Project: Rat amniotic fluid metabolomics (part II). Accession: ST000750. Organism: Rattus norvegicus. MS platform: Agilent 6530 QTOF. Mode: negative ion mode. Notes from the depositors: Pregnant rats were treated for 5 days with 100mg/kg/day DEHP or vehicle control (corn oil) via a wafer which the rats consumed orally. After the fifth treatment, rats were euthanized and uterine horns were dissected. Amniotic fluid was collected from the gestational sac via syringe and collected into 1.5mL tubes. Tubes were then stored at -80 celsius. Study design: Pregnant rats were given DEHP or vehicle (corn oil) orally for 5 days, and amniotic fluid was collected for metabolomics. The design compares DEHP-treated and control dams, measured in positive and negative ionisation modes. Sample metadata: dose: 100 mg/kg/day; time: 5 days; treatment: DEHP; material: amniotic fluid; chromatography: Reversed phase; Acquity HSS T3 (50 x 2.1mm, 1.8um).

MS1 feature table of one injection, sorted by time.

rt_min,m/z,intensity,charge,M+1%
5.50,199.057,2.0e3,-,-
5.51,448.946,1.2e3,-,-
5.53,280.966,1.7e3,-,-
5.56,215.030,9.2e2,-,-
5.60,300.903,9.1e2,-,-
5.61,192.066,2.6e3,-,-
5.63,151.039,1.3e3,-,-
5.65,371.125,1.2e3,-,-
5.65,479.113,1.1e3,-,-
5.66,215.032,1.0e3,-,-
5.66,178.976,1.5e3,-,-
5.68,378.917,9.4e2,-,-
5.71,130.087,1.4e3,-,-
5.73,363.109,1.0e3,-,-
5.73,159.066,9.8e2,-,-
5.73,256.953,9.3e2,-,-
5.76,178.975,1.6e3,-,-
5.76,146.982,1.0e3,-,-
5.78,332.125,2.1e3,1,27
5.78,197.022,1.0e3,-,-
5.78,239.903,9.8e2,-,-
5.79,188.092,2.5e3,-,-
5.81,170.943,1.0e3,-,-
5.81,235.924,9.8e2,-,-
5.81,238.931,9.2e2,-,-
5.84,130.963,1.2e3,-,-
5.95,178.978,1.5e3,-,-
5.97,372.901,9.6e2,-,-
6.00,178.975,1.6e3,-,-
6.00,256.954,9.2e2,-,-
6.01,190.929,1.0e3,-,-
6.05,197.025,1.2e3,-,-
6.05,215.032,1.0e3,-,-
6.09,401.202,1.8e3,-,-
6.10,391.174,2.3e3,-,-
6.10,161.045,1.4e3,-,-
6.12,189.112,1.2e3,-,-
6.12,129.056,1.0e3,-,-
6.13,199.057,2.3e3,-,-
6.13,189.030,1.3e3,-,-
6.14,191.021,1.3e3,-,-
6.17,190.927,1.2e3,-,-
6.22,378.918,1.0e3,-,-
6.24,130.963,1.1e3,-,-
6.26,197.023,1.1e3,-,-
6.27,279.058,1.1e3,-,-
6.28,161.046,1.2e3,-,-
6.29,311.068,9.1e2,-,-
6.30,235.927,9.6e2,-,-
6.31,191.021,1.1e3,-,-
6.31,158.082,2.0e3,-,-
6.33,132.074,1.1e3,-,-
6.34,191.024,1.0e3,-,-
6.35,199.058,2.7e3,-,-
6.35,189.030,1.2e3,-,-
6.37,429.117,2.2e3,1,28
6.37,397.106,1.7e3,1,26
6.39,157.011,1.5e3,-,-
6.40,146.981,9.8e2,-,-
6.41,178.976,1.6e3,-,-
6.44,238.931,1.0e3,-,-
6.45,300.903,1.0e3,-,-
6.45,170.944,9.1e2,-,-
6.46,249.087,4.4e3,-,-
6.48,207.931,1.2e3,-,-
6.50,165.054,9.9e2,-,-
6.51,164.928,4.5e3,-,-
6.53,232.916,1.8e3,-,-
6.55,235.925,1.1e3,-,-
6.56,189.044,1.0e3,-,-
6.59,239.144,9.6e2,-,-
6.60,381.111,2.5e3,-,-
6.60,403.093,1.6e3,1,28
6.61,413.122,4.0e3,1,26
6.61,283.133,3.5e3,1,24
6.61,481.109,1.2e3,-,-
6.67,283.083,3.8e3,1,14
6.71,248.961,2.1e3,-,-
6.71,140.986,4.2e3,-,-
6.74,256.954,9.3e2,-,-
6.77,300.901,1.1e3,-,-
6.81,172.098,2.3e3,-,-
6.81,197.023,1.2e3,-,-
6.83,175.051,2.0e3,-,-
6.90,178.976,1.8e3,-,-
6.91,192.067,1.7e3,-,-
6.91,207.050,1.0e3,-,-
6.94,215.033,9.6e2,-,-
6.96,199.016,9.3e2,-,-
7.00,138.020,1.4e3,-,-
7.01,166.924,1.7e3,-,-
7.03,175.959,1.1e3,-,-
7.03,378.918,9.1e2,-,-
7.05,233.042,1.6e3,-,-
7.06,304.914,1.8e3,-,-
7.07,300.903,1.1e3,-,-
7.15,170.943,9.8e2,-,-
7.20,378.916,9.9e2,-,-
7.21,239.902,9.0e2,-,-
7.26,300.902,1.0e3,-,-
7.30,161.047,1.1e3,-,-
7.31,68.996,1.2e3,-,-
7.35,256.954,9.5e2,-,-
7.35,205.061,9.2e2,-,-
7.39,204.066,1.6e3,-,-
7.41,222.991,1.1e3,-,-
7.41,205.066,9.8e2,-,-
7.42,435.104,1.7e3,1,32
7.42,207.052,1.0e3,-,-
7.42,425.073,9.1e2,-,-
7.42,403.092,2.3e3,1,24
7.42,429.086,1.7e3,1,37
7.42,497.073,1.1e3,-,-
7.44,205.064,9.8e2,-,-
7.45,233.019,1.6e3,-,-
7.47,233.022,1.4e3,-,-
7.52,310.929,1.7e3,-,-
7.53,248.961,2.1e3,-,-
7.53,238.932,9.6e2,-,-
7.53,378.916,9.2e2,-,-
7.54,235.925,1.3e3,-,-
7.57,92.928,1.0e3,-,-
7.60,569.184,9.7e2,-,-
7.61,559.158,2.2e3,1,30
7.61,197.024,1.1e3,-,-
7.62,421.135,9.6e2,-,-
7.63,157.085,1.3e3,-,-
7.63,104.954,1.2e3,-,-
7.64,144.045,1.1e3,-,-
7.65,157.087,1.4e3,-,-
7.65,181.015,1.2e3,-,-
7.72,186.113,1.3e3,-,-
7.72,170.943,9.3e2,-,-
7.73,372.902,9.5e2,-,-
7.86,130.963,1.4e3,-,-
7.88,190.927,1.2e3,-,-
7.88,215.034,1.1e3,-,-
7.90,232.915,2.0e3,-,-
7.91,130.087,1.2e3,-,-
7.92,116.928,9.4e2,-,-
7.92,132.867,2.2e3,-,-
7.92,238.930,9.2e2,-,-
7.94,197.025,1.4e3,-,-
7.94,207.931,1.4e3,-,-
7.95,175.959,9.4e2,-,-
7.97,378.918,1.1e3,-,-
8.03,102.957,2.8e3,-,-
8.03,310.931,2.1e3,-,-
8.11,258.980,9.2e2,-,-
8.16,180.973,3.2e3,-,-
8.16,297.037,1.8e3,1,19
8.17,269.010,2.1e3,-,-
8.17,196.980,9.4e2,-,-
8.17,361.034,1.1e3,-,-
8.17,207.056,9.4e2,-,-
8.18,391.136,1.2e3,-,-
8.19,205.012,3.4e3,1,13
8.20,194.983,2.2e3,-,-
8.20,221.946,9.1e2,-,-
8.22,201.109,4.3e3,-,-
8.23,202.108,4.8e3,1,22
8.24,232.918,1.7e3,-,-
8.28,173.081,2.9e3,1,15
8.30,235.925,1.3e3,-,-
8.32,175.960,1.0e3,-,-
8.34,136.863,1.0e3,-,-
8.35,744.372,2.3e3,2,61
8.37,197.022,1.2e3,-,-
8.37,171.066,1.2e3,-,-
8.38,238.931,9.8e2,-,-
8.38,197.025,9.4e2,-,-
8.41,300.902,1.0e3,-,-
8.42,178.976,1.8e3,-,-
8.42,159.102,3.9e3,-,-
8.44,232.915,1.4e3,-,-
8.45,207.932,1.1e3,-,-
8.45,456.200,9.8e2,-,-
8.46,488.226,9.2e2,-,-
8.47,471.079,3.8e3,-,-
8.47,405.091,4.4e3,-,-
8.47,482.113,2.4e3,1,19
8.47,611.067,1.8e3,1,27
8.47,549.095,1.6e3,1,41
8.47,533.053,1.2e3,-,-
8.47,539.066,9.7e2,-,-
8.48,491.063,1.2e3,1,34
8.49,782.245,3.8e3,-,-
8.49,476.096,3.4e3,-,-
8.49,465.069,2.7e3,1,33
8.50,459.123,9.8e2,-,-
8.51,441.122,2.1e3,1,44
8.51,435.164,1.5e3,1,36
8.51,765.202,1.5e3,-,-
8.51,791.200,1.2e3,1,53
8.51,508.061,9.2e2,1,31
8.51,490.056,9.1e2,-,-
8.52,777.236,1.5e3,-,-
8.52,569.146,1.4e3,-,-
8.52,744.244,1.2e3,2,80
8.52,790.192,9.4e2,-,-
8.52,505.976,2.5e3,1,36
8.52,283.134,2.3e3,1,26
8.52,831.228,2.2e3,1,65
8.52,445.061,2.2e3,1,36
8.52,755.249,1.6e3,1,43
8.52,710.252,1.6e3,2,83
8.52,143.086,1.6e3,-,-
8.52,383.283,1.2e3,-,-
8.52,221.134,1.2e3,-,-
8.52,509.974,1.1e3,-,-
8.52,729.231,1.1e3,1,50
8.53,894.312,3.6e3,2,103
8.53,443.107,1.9e3,1,25
8.53,779.244,1.4e3,-,-
8.53,471.007,1.2e3,-,-
8.54,776.232,4.6e3,-,-
8.54,783.215,1.2e3,-,-
8.54,774.213,1.0e3,-,-
8.54,739.227,9.2e2,2,82
8.55,479.108,1.3e3,-,-
8.55,833.199,1.1e3,1,57
8.55,876.154,1.0e3,-,-
8.56,843.216,4.2e3,1,45
8.57,771.217,2.7e3,1,49
8.57,406.095,1.1e3,-,-
8.57,465.065,2.5e3,-,-
8.57,849.229,1.7e3,1,43
8.57,533.052,1.7e3,1,35
8.57,911.203,1.6e3,1,47
8.58,471.080,3.5e3,1,28
8.58,549.100,1.8e3,1,35
8.58,611.065,1.7e3,1,23
8.59,539.066,1.1e3,-,-
8.60,549.095,1.8e3,1,34
8.61,679.053,9.3e2,1,35
8.62,159.102,2.9e3,-,-
8.63,215.033,1.0e3,-,-
8.64,238.933,9.1e2,-,-
8.70,161.046,1.2e3,-,-
8.72,236.093,4.8e3,1,18
8.72,256.954,1.2e3,-,-
8.81,221.946,1.1e3,-,-
8.82,310.931,1.8e3,-,-
8.84,159.102,1.7e3,-,-
8.85,215.032,9.2e2,-,-
8.86,197.022,1.0e3,-,-
8.86,157.011,9.5e2,-,-
8.87,232.915,1.6e3,-,-
8.87,130.962,1.4e3,-,-
8.92,348.320,1.1e3,-,-
8.92,535.067,1.1e3,-,-
8.93,717.289,4.5e3,1,41
8.93,473.096,3.1e3,1,27
8.93,545.096,2.7e3,1,23
8.93,785.276,2.4e3,1,40
8.93,467.080,1.4e3,-,-
8.93,393.153,9.2e2,-,-
8.94,613.082,1.4e3,-,-
8.94,551.114,1.4e3,-,-
8.94,443.137,9.2e2,-,-
9.02,159.102,9.9e2,-,-
9.06,372.901,9.6e2,-,-
9.12,175.959,9.6e2,-,-
9.16,363.181,1.2e3,-,-
9.21,256.954,1.0e3,-,-
9.25,205.839,9.6e2,-,-
9.27,355.055,1.0e3,-,-
9.28,365.086,2.4e3,1,17
9.33,213.018,1.2e3,-,-
9.37,411.138,1.8e3,-,-
9.37,409.140,2.4e3,-,-
9.37,419.168,1.7e3,-,-
9.39,197.021,1.0e3,-,-
9.41,345.134,1.6e3,1,25
9.41,215.032,9.0e2,-,-
9.42,178.975,1.9e3,-,-
9.43,207.836,9.2e2,-,-
9.48,232.915,1.9e3,-,-
9.52,161.045,1.1e3,-,-
9.53,227.090,1.7e3,-,-
9.53,146.936,1.0e3,-,-
9.54,419.170,1.0e3,-,-
9.54,230.953,9.6e2,-,-
9.56,409.139,1.7e3,-,-
9.57,417.121,2.6e3,1,23
9.58,419.166,1.2e3,-,-
9.59,197.022,9.8e2,-,-
9.67,239.903,9.4e2,-,-
9.68,130.087,1.0e3,-,-
9.69,300.902,1.1e3,-,-
9.73,152.978,1.0e3,-,-
9.73,255.232,9.1e2,-,-
9.76,956.974,9.4e2,-,-
9.84,140.986,4.3e3,-,-
9.88,215.033,1.1e3,-,-
9.89,232.917,1.3e3,-,-
9.90,486.179,1.1e3,-,-
9.92,484.181,1.4e3,-,-
9.92,230.956,1.1e3,-,-
9.93,485.175,4.6e3,-,-
9.93,487.175,9.7e2,-,-
9.94,493.206,4.2e3,1,22
9.97,197.022,9.3e2,-,-
9.98,325.180,9.6e2,-,-
10.01,248.961,2.1e3,-,-
10.01,497.333,9.5e2,-,-
10.13,145.087,1.6e3,-,-
10.14,378.916,9.8e2,-,-
10.22,256.954,1.0e3,-,-
10.23,146.937,9.8e2,-,-
10.24,207.931,1.5e3,-,-
10.26,235.925,1.5e3,-,-
10.30,372.901,1.1e3,-,-
10.34,248.963,1.7e3,-,-
10.34,239.903,9.5e2,-,-
10.38,210.040,2.3e3,-,-
10.43,261.136,1.5e3,-,-
10.44,230.955,1.1e3,-,-
10.49,306.923,1.0e3,-,-
10.53,221.948,1.4e3,-,-
10.56,238.931,1.0e3,-,-
10.59,110.976,1.2e3,-,-
10.61,230.955,1.0e3,-,-
10.62,234.912,9.2e2,-,-
10.63,257.819,9.8e2,-,-
10.63,113.989,1.1e3,-,-
10.64,170.943,9.4e2,-,-
10.68,136.863,1.2e3,-,-
10.68,317.116,1.0e3,-,-
10.70,146.938,1.0e3,-,-
10.70,239.902,9.2e2,-,-
10.75,363.180,1.2e3,1,37
10.76,982.984,1.5e3,-,-
10.78,209.078,1.8e3,-,-
10.91,256.954,9.5e2,-,-
10.92,159.102,2.1e3,1,18
10.95,232.915,2.0e3,-,-
10.97,152.978,1.0e3,-,-
10.99,145.930,1.2e3,-,-
11.02,235.927,1.2e3,-,-
11.03,110.978,9.4e2,-,-
11.03,175.959,1.1e3,-,-
11.05,207.837,1.2e3,-,-
11.06,104.954,1.2e3,-,-
11.06,215.867,1.0e3,-,-
11.08,203.128,9.5e2,-,-
11.11,130.961,1.6e3,-,-
11.12,171.102,4.2e3,1,15
11.13,211.097,1.3e3,-,-
11.18,170.943,1.0e3,-,-
11.22,130.955,1.3e3,-,-
11.23,178.974,1.6e3,-,-
11.24,219.846,1.1e3,-,-
11.27,130.958,1.7e3,-,-
11.27,175.959,1.0e3,-,-
11.28,258.090,1.0e3,-,-
11.28,265.851,1.0e3,-,-
11.28,161.045,9.6e2,-,-
11.29,257.819,9.3e2,-,-
11.30,146.938,1.1e3,-,-
11.35,152.979,1.1e3,-,-
11.37,378.917,1.3e3,-,-
11.42,300.902,1.2e3,-,-
11.42,265.852,1.0e3,-,-
11.43,219.847,1.1e3,-,-
11.46,146.937,1.1e3,-,-
11.47,230.955,1.1e3,-,-
11.48,235.925,1.4e3,-,-
11.52,130.957,1.6e3,-,-
11.52,175.957,1.1e3,-,-
11.53,230.958,1.0e3,-,-
11.55,600.389,3.9e3,1,39
11.58,197.022,9.3e2,-,-
11.59,213.081,1.3e3,-,-
11.64,982.991,3.3e3,1,26
11.64,957.970,1.5e3,1,30
11.64,956.974,1.1e3,-,-
11.64,257.820,1.1e3,-,-
11.68,248.961,2.1e3,-,-
11.68,300.900,9.2e2,-,-
11.73,253.051,4.6e3,1,18
11.73,152.978,1.0e3,-,-
11.74,159.102,3.0e3,-,-
11.80,300.902,1.1e3,-,-
11.84,175.959,1.0e3,-,-
11.89,178.974,1.8e3,-,-
11.89,359.125,2.7e3,1,17
11.89,255.114,1.1e3,-,-
11.92,239.903,1.0e3,-,-
11.93,130.956,1.6e3,-,-
11.94,372.901,1.2e3,-,-
11.95,347.150,4.0e3,1,27
11.97,231.931,9.4e2,-,-
11.99,207.931,1.8e3,-,-
12.07,525.188,9.7e2,-,-
12.09,134.866,2.5e3,-,-
12.09,130.959,1.4e3,-,-
12.12,215.868,1.1e3,-,-
12.15,257.819,1.1e3,-,-
12.18,331.128,1.6e3,-,-
